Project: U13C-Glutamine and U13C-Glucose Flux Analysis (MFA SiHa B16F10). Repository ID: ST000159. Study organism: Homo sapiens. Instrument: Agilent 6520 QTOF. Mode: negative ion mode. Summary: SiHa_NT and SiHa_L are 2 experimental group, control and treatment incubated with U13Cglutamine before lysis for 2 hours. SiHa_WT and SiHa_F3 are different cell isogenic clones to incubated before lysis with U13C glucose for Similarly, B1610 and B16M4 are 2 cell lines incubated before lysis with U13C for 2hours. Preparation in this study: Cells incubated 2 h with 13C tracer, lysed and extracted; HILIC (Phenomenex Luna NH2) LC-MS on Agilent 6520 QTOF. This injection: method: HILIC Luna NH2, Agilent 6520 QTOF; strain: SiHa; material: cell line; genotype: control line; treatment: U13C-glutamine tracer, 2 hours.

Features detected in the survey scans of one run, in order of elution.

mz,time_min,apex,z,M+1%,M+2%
254.909,21.60,1.4e3,-,-,-
374.866,21.60,1.3e3,-,-,-
254.964,21.60,1.3e3,-,-,-
98.958,21.60,1.3e3,-,-,-
114.935,21.62,3.0e3,-,-,-
581.928,21.62,1.6e3,-,-,-
253.028,21.62,1.5e3,-,-,-
520.855,21.62,1.3e3,-,-,-
193.063,21.62,9.5e2,-,-,-
439.881,21.64,1.8e3,-,-,-
150.953,21.64,1.6e3,-,-,-
380.912,21.64,1.5e3,-,-,-
579.818,21.64,1.4e3,-,-,-
499.852,21.64,1.1e3,-,-,-
406.259,21.64,9.9e2,-,-,-
364.899,21.64,9.8e2,-,-,-
535.816,21.65,3.2e3,-,-,-
457.840,21.65,2.4e3,-,-,-
477.848,21.65,1.5e3,1,46,-
264.018,21.65,1.4e3,-,-,-
612.787,21.65,1.3e3,-,-,-
461.296,21.65,9.7e2,-,-,-
98.961,21.65,9.6e2,-,-,-
177.907,21.65,9.5e2,-,-,-
271.107,21.65,9.5e2,-,-,-
273.893,21.67,2.4e3,-,-,-
500.847,21.67,2.2e3,1,39,-
308.847,21.67,2.0e3,-,-,-
416.880,21.67,1.8e3,1,24,-
94.989,21.67,1.7e3,-,-,-
455.842,21.67,1.5e3,-,-,-
285.057,21.67,1.4e3,-,-,-
416.277,21.67,1.4e3,-,-,-
230.866,21.67,1.3e3,-,-,-
208.081,21.67,1.1e3,-,-,-
351.869,21.67,9.5e2,-,-,-
275.116,21.67,9.4e2,-,-,-
212.923,21.69,2.6e3,-,-,-
286.921,21.69,2.5e3,-,-,-
138.947,21.69,2.4e3,-,-,-
